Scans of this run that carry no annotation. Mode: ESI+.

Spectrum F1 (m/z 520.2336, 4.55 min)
mass: 329.1135, 330.1193, 174.1277, 131.0862, 150.9615, 192.1390, 288.9064, 341.8146, 341.2592, 91.0555, 283.0766, 299.0690, 283.1168, 387.2382, 487.0934, 255.0800, 175.1308, 301.0781, 254.0805, 392.2520, 303.0821, 70.8949, 210.0922, 244.0563, 324.2148, 88.0718, 302.1645, 376.8589, 388.0651, 178.0550, 242.9229, 340.0946, 404.7556, 284.0821, 247.9303, 362.8839
I(rel): 999, 561, 481, 401, 372, 350, 343, 343, 335, 328, 328, 328, 321, 321, 321, 314, 306, 306, 292, 292, 284, 277, 277, 262, 262, 255, 255, 255, 255, 248, 248, 248, 248, 241, 233, 233

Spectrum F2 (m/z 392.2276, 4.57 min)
mass: 134.0938, 173.1074, 152.1446, 178.1427, 177.1360, 160.0774, 216.1016, 85.9590, 135.1120, 279.1418, 207.1599, 136.0372, 152.9513, 238.1289, 278.1364, 166.1603, 265.1557, 296.1162, 107.0875, 127.8319, 312.2392, 350.2376, 102.0946, 338.0020, 94.0742, 115.0531, 118.0658, 173.0079, 173.1362, 227.1341, 244.1683, 236.1397, 284.1459, 209.9250, 277.1042, 285.1735
I(rel): 999, 616, 588, 520, 506, 452, 431, 349, 349, 349, 335, 329, 329, 301, 301, 294, 294, 294, 287, 287, 287, 280, 274, 274, 267, 267, 267, 267, 267, 267, 267, 260, 253, 246, 240, 240

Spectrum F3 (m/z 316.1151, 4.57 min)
mass: 260.0587, 116.9288, 297.2029, 193.0865, 262.0599, 258.0638, 103.0582, 166.9978, 107.0422, 161.0990, 104.0628, 314.2118, 127.0343, 105.0703, 235.0033, 236.8866, 263.0564, 256.1043, 146.8545, 275.9325, 299.1448, 119.9592, 261.0716, 244.0781, 264.9548, 173.0367, 313.2212, 164.0759, 98.9991, 135.0860, 247.1381, 224.0729, 276.9186, 183.8488, 145.0534, 123.0769
I(rel): 999, 545, 536, 445, 445, 436, 409, 409, 400, 400, 390, 390, 381, 372, 372, 372, 363, 354, 345, 345, 345, 336, 336, 327, 327, 318, 318, 309, 300, 300, 281, 254, 254, 245, 227, 218

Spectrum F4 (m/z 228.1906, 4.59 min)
mass: 91.0536, 204.0890, 185.1303, 111.0442, 178.9113, 153.0006, 120.0835, 141.9586, 157.9366, 109.0989, 128.0639, 158.0918, 156.0874, 161.0005, 174.0804, 98.9596, 167.0004, 185.0111, 212.0703, 128.9370
I(rel): 999, 591, 540, 510, 489, 479, 408, 408, 398, 377, 367, 367, 357, 347, 326, 316, 316, 255, 184, 122

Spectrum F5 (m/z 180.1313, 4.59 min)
mass: 120.0427, 138.9582, 137.0428, 133.9802, 138.0470, 139.9477, 106.8466, 120.0791, 164.0581, 144.0484
I(rel): 999, 467, 458, 367, 367, 312, 302, 266, 266, 192

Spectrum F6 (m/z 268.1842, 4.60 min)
mass: 196.1145, 197.1140, 157.9792, 182.0854, 143.9696, 210.1344, 125.1012, 118.0074, 170.9928, 183.1021, 198.1334, 199.1264, 180.0793, 232.0076, 170.0493, 144.0805, 114.0902, 130.0605, 169.0826, 157.0898, 44.9646, 131.0748, 133.0648, 80.9985, 168.0822, 253.1095, 156.0413, 211.1319, 194.0946, 212.0413, 225.1319, 167.0673, 171.1178, 203.0212, 214.0400, 199.9277
I(rel): 999, 859, 784, 616, 570, 560, 486, 476, 467, 458, 439, 430, 420, 411, 401, 392, 383, 373, 373, 355, 345, 345, 336, 327, 327, 327, 318, 308, 299, 299, 299, 271, 233, 215, 205, 196

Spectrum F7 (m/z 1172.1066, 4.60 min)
mass: 251.1249, 252.1245, 252.0985, 247.1601, 943.9744, 250.1763, 973.0253, 494.2314, 199.0590, 225.7624, 944.9995, 241.2381, 945.9909, 170.0078, 292.1634, 963.6667, 250.1480, 853.8840, 881.9409, 253.1158, 248.0872, 944.9482, 359.2534, 658.7382, 628.9580, 633.9896, 651.9005, 712.6611, 912.8372, 958.1077, 734.7205, 938.5980, 600.8957, 547.3812, 920.9856, 1156.9260
I(rel): 999, 248, 230, 187, 173, 164, 155, 147, 144, 141, 124, 121, 121, 118, 118, 118, 115, 115, 115, 112, 107, 107, 98, 98, 92, 92, 89, 89, 89, 89, 86, 86, 83, 75, 75, 75

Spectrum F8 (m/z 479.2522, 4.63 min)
mass: 250.1767, 251.1242, 251.1800, 252.1298, 277.1042, 252.1816, 94.8588, 250.0819, 123.1278, 253.1280, 346.1819, 225.8611, 438.8950, 185.1384, 200.1388, 142.9731, 249.1071, 250.0347, 310.1677, 415.1326, 127.0052, 199.0197, 115.0553, 191.0646, 222.7936, 268.0905, 329.1470, 362.1338, 371.8567, 216.8768, 238.7529, 243.1338, 254.9145, 249.0694, 304.9076, 172.1190
I(rel): 999, 327, 267, 94, 78, 70, 68, 64, 63, 62, 60, 57, 57, 55, 53, 52, 52, 52, 51, 50, 49, 49, 47, 47, 47, 47, 46, 46, 46, 44, 44, 44, 44, 41, 41, 40

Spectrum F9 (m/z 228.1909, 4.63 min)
mass: 95.0869, 171.1058, 196.1129, 115.0531, 101.0555, 93.0664, 120.9531, 181.0849, 111.0452, 117.0666, 151.1523, 105.9433, 121.0632, 92.0592, 96.0820, 107.0854, 129.0681, 170.0938, 142.0630, 105.0703, 203.9070, 174.9454, 117.9598
I(rel): 999, 601, 537, 526, 494, 483, 483, 483, 473, 473, 473, 462, 451, 440, 419, 398, 398, 398, 354, 322, 311, 161, 118

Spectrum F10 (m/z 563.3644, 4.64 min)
mass: 242.9227, 144.0747, 261.0813, 294.1296, 265.8497, 267.0876, 330.7702, 487.3175, 495.2806, 388.4495, 511.2113, 261.8473, 216.1387, 272.1434, 250.1700, 356.8429, 439.8335, 368.8234, 245.1053, 417.8622, 440.0631, 558.6707, 333.1382, 359.9931, 458.1618, 150.1141, 429.3114, 557.0065, 212.0905, 190.2291, 298.2023, 466.7909, 498.5194, 561.7044, 211.0859, 238.1228
I(rel): 999, 902, 887, 822, 742, 725, 725, 725, 725, 693, 693, 677, 661, 661, 645, 645, 645, 629, 612, 612, 612, 612, 596, 596, 596, 580, 580, 580, 548, 532, 532, 532, 532, 532, 516, 516

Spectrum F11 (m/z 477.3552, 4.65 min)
mass: 250.1777, 251.1838, 259.0271, 307.2513, 227.1972, 236.8070, 119.0584, 252.1730, 229.1363, 449.2926, 276.8822, 373.1511, 284.1560, 334.8588, 126.0335, 419.4178, 215.1713, 391.0429, 420.0091, 191.0013, 335.6788, 290.9229, 190.9160, 466.0859, 366.8951, 247.1225, 329.1108, 229.1574, 250.1259, 251.7560, 250.9355, 475.2704
I(rel): 999, 234, 99, 96, 88, 87, 85, 81, 79, 79, 78, 78, 72, 72, 70, 69, 58, 56, 56, 52, 52, 50, 49, 45, 43, 41, 40, 34, 31, 31, 16, 14

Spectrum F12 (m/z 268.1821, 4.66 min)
mass: 197.1079, 183.0912, 211.1264, 247.1288, 197.1294, 158.0973, 172.1164, 134.8918, 230.9296, 148.0240, 198.1054, 146.0957, 197.0646, 209.1270, 167.0647, 186.1282, 103.8579, 197.0171, 225.1378, 222.9957, 256.8758, 151.0080, 238.1106, 164.8392, 194.0946, 200.1304, 128.9958, 185.1113, 218.0156, 250.1807, 144.0747, 134.9958, 185.1845
I(rel): 999, 973, 935, 871, 692, 666, 602, 589, 551, 512, 512, 487, 487, 474, 461, 461, 448, 448, 448, 435, 423, 410, 410, 397, 397, 397, 307, 282, 256, 166, 154, 102, 64

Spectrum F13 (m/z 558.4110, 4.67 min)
mass: 152.1426, 536.2899, 200.7955, 181.0770, 392.2168, 201.1115, 143.0088, 333.2582, 330.1552, 339.2255, 396.0972, 315.1688, 469.0428, 134.0885, 388.8224, 310.0240, 342.8386, 230.1136, 291.0656, 298.1921, 299.1208, 136.9780, 446.2855, 542.3079, 97.0601, 282.9495, 337.2195, 474.1171, 411.4101, 555.3825, 158.0893, 229.7484, 552.9414, 298.9281, 331.1904, 339.1778
I(rel): 999, 916, 799, 733, 682, 666, 649, 649, 616, 616, 616, 599, 599, 583, 583, 566, 566, 533, 533, 500, 500, 483, 483, 483, 450, 416, 400, 400, 383, 383, 316, 266, 233, 166, 133, 133

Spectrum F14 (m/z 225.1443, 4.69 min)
mass: 225.1442, 171.1024, 149.0577, 177.0915, 195.1030, 103.0522, 147.0741, 149.0970, 150.8711, 165.1255, 111.0808, 207.0349, 134.0701, 170.0961, 182.0908, 123.9818, 188.0612, 127.0748, 104.9602, 157.0901, 167.9613, 210.1232, 212.1080, 87.8628, 109.1016, 139.0427, 156.0824, 184.9706, 84.0049, 145.1087, 121.0999, 122.1117, 139.1131, 148.9192, 105.0683, 119.9026
I(rel): 999, 799, 793, 606, 568, 562, 393, 393, 325, 325, 319, 312, 300, 300, 300, 293, 293, 287, 281, 281, 281, 275, 275, 269, 269, 269, 269, 269, 262, 262, 256, 256, 256, 256, 250, 244

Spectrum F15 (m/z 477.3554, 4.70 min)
mass: 250.1771, 251.1855, 168.1909, 175.0508, 366.9640, 252.1257, 379.8247, 259.1458, 372.0871, 99.0963, 249.1511, 250.1040, 249.7390, 282.1199, 415.4491, 320.8692, 275.1595, 337.9218, 133.0718, 310.0135, 107.8592, 475.3200, 399.2567, 368.8805, 304.8034, 144.9672, 364.0529
I(rel): 999, 163, 96, 86, 78, 75, 75, 72, 70, 67, 65, 62, 60, 60, 60, 54, 52, 52, 49, 47, 46, 46, 42, 34, 23, 20, 20

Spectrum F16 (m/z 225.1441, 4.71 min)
mass: 149.0947, 195.1026, 177.0921, 171.1007, 109.0622, 125.1019, 165.1298, 104.9602, 107.0867, 182.1124, 140.0443, 145.0632, 170.0980, 191.0702, 126.9671, 148.9484, 157.9693, 164.1194, 138.9794, 69.9263, 123.0837, 121.0752, 121.0999, 134.1009, 154.0686, 192.1089, 153.0549, 183.0833, 105.0664, 210.1216, 185.1277, 208.0951, 174.9798, 115.8531, 130.0787, 134.9381
I(rel): 999, 943, 847, 663, 608, 456, 448, 440, 424, 424, 416, 416, 416, 416, 408, 408, 400, 384, 368, 360, 360, 352, 352, 352, 352, 352, 336, 336, 328, 328, 312, 312, 304, 296, 296, 296

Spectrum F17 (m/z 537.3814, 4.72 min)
mass: 298.1544, 367.1586, 169.9690, 185.0465, 375.1496, 301.0863, 190.9464, 157.1323, 308.9177, 352.2373, 424.9473, 451.4852, 277.1607, 324.8862, 249.1167, 284.1592, 297.2209, 333.3166, 209.9626, 338.2769, 380.9118, 395.1631, 447.2155, 286.0921, 311.2484, 446.1890, 505.2037, 350.2379, 535.2720, 374.9144, 279.1425, 370.8749, 309.1206, 133.0511, 535.3733, 312.3133
I(rel): 999, 999, 905, 886, 886, 848, 773, 754, 716, 716, 698, 698, 679, 679, 641, 641, 603, 603, 584, 584, 584, 584, 584, 565, 565, 547, 547, 528, 528, 452, 415, 396, 320, 302, 264, 132

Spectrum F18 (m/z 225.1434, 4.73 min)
mass: 149.0961, 109.0595, 167.0668, 131.0816, 149.0626, 119.0867, 133.0902, 147.0887, 195.0977, 121.0759, 171.8112, 97.0660, 121.1021, 123.0130, 165.1333, 170.0988, 210.1484, 126.0582, 171.1034, 210.1266, 138.9606, 209.0062, 156.0862, 177.0871, 180.1489, 196.1076, 207.0312, 163.0197, 141.0472, 157.1043, 139.0380, 173.0893, 191.1088, 190.7815, 195.1048, 129.1384
I(rel): 999, 741, 620, 525, 525, 465, 456, 439, 422, 413, 405, 388, 388, 379, 379, 379, 379, 362, 362, 327, 302, 293, 276, 276, 276, 276, 276, 258, 224, 181, 164, 129, 95, 78, 78, 69

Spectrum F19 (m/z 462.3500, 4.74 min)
mass: 362.2643, 220.1777, 276.8958, 289.0759, 213.0338, 322.2454, 173.1181, 225.0633, 249.1450, 207.0312, 237.9971, 387.2152, 253.0780, 102.0929, 363.2713, 219.1706, 265.7591, 266.1703, 360.7642, 191.9241, 392.2170, 163.1161, 193.0176, 135.0052, 269.9024, 293.3249, 324.2223, 437.2039, 383.9829, 250.1828, 286.1191, 306.2230, 380.2013, 401.2559, 123.1124, 359.7555
I(rel): 999, 802, 740, 666, 642, 642, 580, 567, 567, 555, 555, 530, 518, 506, 506, 494, 494, 494, 494, 481, 481, 469, 469, 456, 456, 444, 432, 419, 395, 383, 383, 358, 358, 345, 333, 321

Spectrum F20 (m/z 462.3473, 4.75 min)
mass: 219.1732, 362.2719, 266.1780, 316.9203, 71.0375, 162.0022, 153.1016, 405.2084, 203.1460, 297.9034, 320.1635, 161.0940, 267.1788, 147.0427, 220.1739, 307.2127, 462.3418, 141.9468, 346.8488, 414.8082, 424.2334, 350.1818, 446.8112, 317.1294, 362.3952, 309.9188, 363.2719, 161.1344, 224.0938, 204.8887, 163.2128, 96.0996, 428.0546
I(rel): 999, 393, 260, 260, 254, 243, 231, 225, 219, 196, 196, 191, 191, 185, 185, 185, 185, 179, 179, 179, 179, 167, 162, 156, 156, 144, 139, 115, 98, 81, 75, 58, 29

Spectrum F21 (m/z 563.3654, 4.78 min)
mass: 561.3593, 102.0905, 359.2531, 135.0004, 281.8823, 560.8177, 389.2422, 187.0879, 350.1369, 284.8710, 561.1760, 187.0062, 347.8464, 382.8405, 498.8570, 250.1698, 325.0682, 217.8715, 50.8954, 404.8436, 514.0682, 197.0058, 355.0215, 304.8587, 561.5627, 133.8534, 362.2509, 490.0717, 559.9507, 555.4807, 366.7730, 247.7548
I(rel): 999, 216, 216, 211, 202, 194, 189, 180, 176, 172, 172, 163, 163, 163, 163, 150, 150, 141, 128, 128, 128, 114, 110, 101, 79, 70, 62, 62, 62, 57, 53, 22

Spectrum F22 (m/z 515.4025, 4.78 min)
mass: 341.1452, 321.9251, 336.0544, 161.0282, 433.8347, 162.0704, 295.1955, 257.1053, 323.2048, 361.8647, 190.1055, 400.0919, 277.1803, 310.2586, 350.8933, 266.9574, 513.3058, 365.9311, 376.8047, 247.1036, 328.1292, 186.9246, 200.0993, 405.2201
I(rel): 999, 947, 913, 810, 740, 723, 723, 672, 637, 620, 603, 603, 586, 586, 586, 551, 551, 534, 517, 500, 500, 465, 465, 448

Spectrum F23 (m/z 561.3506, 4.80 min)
mass: 561.3555, 182.1015, 387.8025, 101.9498, 312.0633, 107.0854, 388.1083, 187.0880, 335.2085, 325.2370, 357.1287, 361.3992, 364.0679, 454.5562, 308.0819, 323.1835, 148.1187, 345.2048, 414.9054, 485.2765, 208.0432, 117.0558, 378.8089, 340.1094, 388.2337, 401.2993, 358.1412, 278.8763
I(rel): 999, 529, 529, 470, 440, 420, 410, 400, 390, 380, 370, 370, 370, 370, 360, 340, 320, 320, 320, 320, 310, 270, 270, 240, 230, 230, 210, 130

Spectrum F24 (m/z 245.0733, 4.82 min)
mass: 187.0906, 116.9352, 186.1064, 203.9239, 158.0641, 154.9764, 187.9437, 103.9511, 136.0779, 104.0587, 128.9595, 121.0954, 129.0635, 166.9720, 188.0283, 122.9400, 128.0615, 158.0941, 133.8880, 134.9425, 200.0936, 164.1701, 234.9483, 189.1490, 76.8766, 76.9814, 173.8230
I(rel): 999, 560, 512, 512, 398, 374, 366, 349, 349, 333, 333, 317, 317, 309, 309, 300, 292, 292, 260, 244, 244, 227, 179, 146, 97, 97, 81

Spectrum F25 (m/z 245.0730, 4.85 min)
mass: 107.9522, 186.2177, 190.1659, 83.9120, 105.0560, 122.0699, 146.0644, 199.1010, 202.0835, 186.0863, 145.1109, 201.9449, 219.0924, 161.9970, 213.0887, 79.9486, 96.9933, 157.0648, 185.1112, 119.9395, 171.0942, 172.0719, 187.1070, 120.0834, 186.1254, 198.9297, 217.0673, 158.0960, 188.1020, 182.9727, 188.8671, 159.0315, 149.1913, 64.0611
I(rel): 999, 968, 872, 841, 825, 809, 793, 793, 793, 762, 698, 698, 698, 682, 682, 666, 666, 634, 634, 619, 619, 619, 619, 571, 555, 523, 523, 508, 460, 444, 381, 270, 254, 206

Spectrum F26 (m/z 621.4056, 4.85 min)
mass: 310.8549, 232.1257, 460.0851, 494.7402, 337.1937, 119.0019, 370.8668, 347.9541, 393.4355, 313.1929, 475.3658, 537.3862, 460.3925, 286.9543, 538.0840, 619.6530, 383.2534, 425.8287, 567.2796, 381.3271, 402.3925, 409.2005, 481.1549, 298.8522, 334.9097, 401.1557, 483.1391, 531.4928, 481.2073, 578.3263, 177.0472, 465.8838, 555.3071, 264.0613, 578.2114, 283.7568
I(rel): 999, 979, 901, 901, 882, 862, 862, 842, 842, 823, 823, 823, 784, 764, 764, 764, 705, 705, 705, 686, 686, 686, 686, 666, 646, 646, 646, 646, 627, 627, 607, 607, 607, 588, 588, 549

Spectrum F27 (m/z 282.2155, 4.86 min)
mass: 282.2192, 210.1301, 197.1182, 134.0999, 198.1122, 196.1070, 266.1905, 199.1300, 195.0996, 211.1176, 139.0566, 182.0978, 114.8631, 216.1591, 260.9268, 107.0730, 250.0156, 183.0992, 230.1135, 170.0960, 194.0945, 238.1659, 280.1906, 155.9915, 116.1080, 129.0681, 197.8280, 85.0369, 131.0748, 199.2021
I(rel): 999, 532, 454, 423, 401, 393, 270, 214, 209, 205, 192, 188, 179, 175, 175, 170, 170, 161, 157, 153, 153, 148, 126, 122, 105, 92, 61, 57, 52, 22

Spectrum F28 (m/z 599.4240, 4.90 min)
mass: 117.0885, 359.2649, 119.0824, 522.7972, 286.1089, 213.9149, 288.1122, 589.7557, 235.0005, 176.1375, 385.1814, 395.4876, 439.1913, 473.7838, 46.9385, 333.1603, 423.0498, 466.5677, 348.8908, 375.0995, 403.1719, 559.4807, 233.9064, 344.7468, 333.0659, 358.8161, 380.1042, 577.7336, 591.7827, 525.1116, 488.8174, 495.7374, 371.8646, 227.1224, 494.7851, 523.6987
I(rel): 999, 596, 519, 509, 461, 442, 442, 413, 403, 394, 394, 384, 384, 384, 375, 375, 375, 375, 346, 336, 336, 317, 298, 298, 279, 259, 240, 240, 240, 230, 221, 211, 135, 125, 115, 115

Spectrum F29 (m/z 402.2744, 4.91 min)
mass: 230.1379, 116.0674, 143.0946, 234.9944, 287.1941, 194.1058, 257.9170, 178.0924, 334.2366, 347.1012, 174.0758, 383.2968, 272.2258, 245.1430, 315.1054, 332.0315, 323.2267, 291.8711, 316.1768, 67.9597, 282.1768, 339.2293, 286.1999, 173.8810, 248.9157, 214.9175, 341.2375, 215.0547, 230.1621, 74.9820
I(rel): 999, 566, 504, 442, 424, 407, 362, 327, 327, 327, 318, 318, 310, 292, 292, 283, 265, 256, 248, 239, 239, 239, 230, 221, 212, 203, 203, 195, 71, 44

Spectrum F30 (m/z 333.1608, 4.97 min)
mass: 160.0522, 232.1196, 196.0905, 98.9872, 171.0968, 316.2153, 218.9598, 286.9138, 320.8564, 93.9459, 235.0124, 294.9220, 311.2972, 91.0535, 169.7975, 239.1004, 125.1056
I(rel): 999, 945, 874, 803, 696, 696, 678, 678, 660, 642, 624, 606, 589, 571, 500, 482, 232

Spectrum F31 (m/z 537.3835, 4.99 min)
mass: 322.3179, 278.1586, 150.9956, 377.1601, 426.7538, 450.0899, 233.1942, 277.1768, 356.8953, 419.2137, 493.0370, 131.1385, 300.1575, 535.3264, 437.8110, 535.2573, 535.3770, 481.2376, 176.9862, 290.2000, 405.9014, 519.6972, 442.8396, 273.1160, 446.8654, 518.2598, 175.0322, 338.8916, 492.3433, 313.1681, 337.1899, 515.9786, 317.1361, 360.8543, 335.3467, 236.1273
I(rel): 999, 741, 727, 727, 696, 696, 681, 681, 666, 666, 651, 636, 636, 636, 606, 575, 575, 545, 530, 530, 530, 530, 515, 500, 469, 454, 439, 439, 439, 424, 379, 379, 348, 318, 272, 227

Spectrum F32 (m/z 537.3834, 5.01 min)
mass: 537.3906, 416.8617, 316.1481, 324.8314, 316.9059, 169.1006, 433.1054, 200.9928, 272.2550, 433.9467, 259.9344, 314.9142, 398.9224, 492.7853, 91.0080, 150.9713, 256.8756, 365.1738, 369.2090, 440.0505, 222.8351, 318.1401, 321.1257, 115.1001, 322.8829, 369.0102, 319.1883, 317.1363, 323.0868, 459.8845, 309.0993, 228.1671, 198.0633, 287.2713, 315.9783, 535.3358
I(rel): 999, 495, 477, 424, 398, 389, 389, 380, 380, 371, 345, 345, 336, 336, 327, 327, 300, 300, 300, 300, 292, 292, 292, 283, 283, 283, 274, 265, 265, 265, 256, 248, 230, 221, 221, 212

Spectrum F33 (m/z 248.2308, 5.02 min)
mass: 106.0688, 143.0277, 231.9286, 164.9336, 173.0864, 163.1288, 120.0798, 191.1773, 223.0223, 185.9652, 176.1422, 190.1577, 107.0712, 121.0669, 181.1090, 172.0954
I(rel): 999, 541, 531, 520, 489, 479, 468, 458, 458, 416, 406, 385, 375, 354, 302, 281

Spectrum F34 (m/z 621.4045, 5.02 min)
mass: 619.3960, 101.9980, 434.7016, 233.9274, 591.5012, 428.8495, 169.0023, 327.1097, 242.9661, 305.9440, 470.7381, 568.1285, 100.0595, 273.1655, 252.9226, 327.2285, 544.2189, 415.1891, 563.3565, 156.9276, 400.2592, 373.1510, 392.0510, 550.3559, 463.7983, 579.3176, 619.2905, 615.2907, 411.8904, 335.0153, 617.4254, 277.1107, 397.0205, 535.5984, 537.4009, 252.7928
I(rel): 999, 419, 398, 342, 342, 321, 314, 314, 307, 307, 300, 300, 279, 272, 265, 265, 265, 258, 258, 251, 244, 238, 230, 224, 210, 210, 210, 203, 189, 175, 175, 168, 161, 154, 154, 147

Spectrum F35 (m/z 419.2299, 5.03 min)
mass: 401.2514, 117.9619, 208.9513, 203.0949, 232.1075, 316.8776, 282.9828, 349.0317, 130.9677, 200.9900, 264.9547, 320.1171, 152.0370, 306.1529, 256.1010, 273.0536, 390.0044, 417.2479, 228.9013, 270.0623, 213.0132, 330.2310, 232.9391, 283.0900, 290.9024, 313.2317, 303.1756, 325.1651, 417.3089, 241.9155
I(rel): 999, 891, 891, 861, 707, 707, 692, 692, 646, 630, 630, 630, 615, 615, 599, 553, 553, 553, 538, 538, 523, 523, 507, 507, 507, 492, 354, 354, 323, 108

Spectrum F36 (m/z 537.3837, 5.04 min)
mass: 212.9322, 446.5045, 535.3412, 281.1022, 277.0382, 217.0236, 520.8740, 398.4302, 261.1009, 494.4576, 258.1632, 398.8554, 147.0428, 293.8228, 488.3028, 315.1019, 249.1796, 236.9696, 449.2551, 224.1119, 492.2162, 497.2853, 528.7120, 293.7307, 391.7797, 488.3424, 399.9851, 398.4699, 317.1048, 269.1836, 335.0741
I(rel): 999, 926, 854, 799, 763, 708, 690, 672, 618, 618, 599, 599, 581, 581, 581, 563, 545, 509, 509, 490, 490, 490, 490, 436, 436, 418, 381, 363, 182, 145, 91

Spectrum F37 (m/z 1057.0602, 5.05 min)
mass: 943.9923, 342.1022, 851.1824, 855.1066, 124.9233, 441.1248, 777.1609, 341.1751, 575.9937, 217.0793, 537.3852, 721.7659, 107.9689, 507.5283, 250.1828, 994.5514, 276.1842, 539.4015, 863.7306, 540.3958, 685.9667, 538.3970, 764.9412, 1037.9747, 225.7656, 637.2117, 825.1661, 136.0757, 740.0882, 505.3604, 861.0652, 933.9520, 943.9491, 831.0713, 882.9232, 944.9941
I(rel): 999, 649, 572, 418, 393, 376, 359, 350, 341, 333, 333, 324, 316, 316, 307, 299, 290, 290, 290, 282, 282, 273, 265, 265, 256, 256, 256, 248, 248, 230, 230, 230, 230, 222, 213, 213

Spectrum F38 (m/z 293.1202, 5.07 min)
mass: 199.1320, 210.1182, 196.1073, 135.0374, 262.1469, 188.1266, 260.1591, 188.1512, 221.1241, 181.9269, 261.2839, 195.1108, 149.0868
I(rel): 999, 999, 890, 836, 836, 799, 745, 726, 726, 690, 599, 563, 363

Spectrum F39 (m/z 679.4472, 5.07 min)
mass: 400.8648, 440.3429, 658.8663, 525.7087, 338.1631, 446.8405, 313.2036, 437.1785, 261.1360, 323.2300, 413.2529, 468.0689, 480.0075, 453.2925, 454.3101, 470.1338, 476.7860, 634.4857, 513.2248, 303.1272, 414.1516, 202.9985, 219.8326, 573.7453, 608.8942, 292.8850, 372.1176, 460.8369, 635.3433, 670.1069, 335.0154, 487.3394, 545.0226, 578.1206, 550.6595, 353.9536
I(rel): 999, 981, 818, 800, 781, 745, 690, 690, 672, 672, 672, 636, 636, 618, 600, 600, 581, 581, 545, 527, 527, 509, 509, 490, 490, 473, 454, 454, 454, 454, 436, 436, 382, 345, 291, 254

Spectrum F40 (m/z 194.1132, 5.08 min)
mass: 150.0539, 134.0589, 151.0612, 106.0639, 179.0879, 135.0634, 188.0773, 159.0389, 149.0477, 166.0879, 118.0527, 154.9070, 106.0791, 179.1082, 104.8540, 125.9641, 150.9931, 66.0161, 116.9287, 77.0180, 152.0761, 178.7860, 165.0332, 137.1153, 149.0963, 155.0061, 102.9651, 85.8888, 145.0150, 163.1109, 134.0975, 110.0572, 134.9471, 134.1598, 107.0647, 163.9713
I(rel): 999, 861, 791, 281, 272, 223, 220, 177, 174, 174, 156, 153, 150, 150, 147, 140, 140, 134, 134, 128, 128, 122, 119, 116, 113, 113, 110, 107, 101, 101, 98, 92, 89, 73, 70, 70

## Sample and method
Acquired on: maXis
This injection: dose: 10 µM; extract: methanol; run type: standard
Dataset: NIH Pharmacologically Active Library
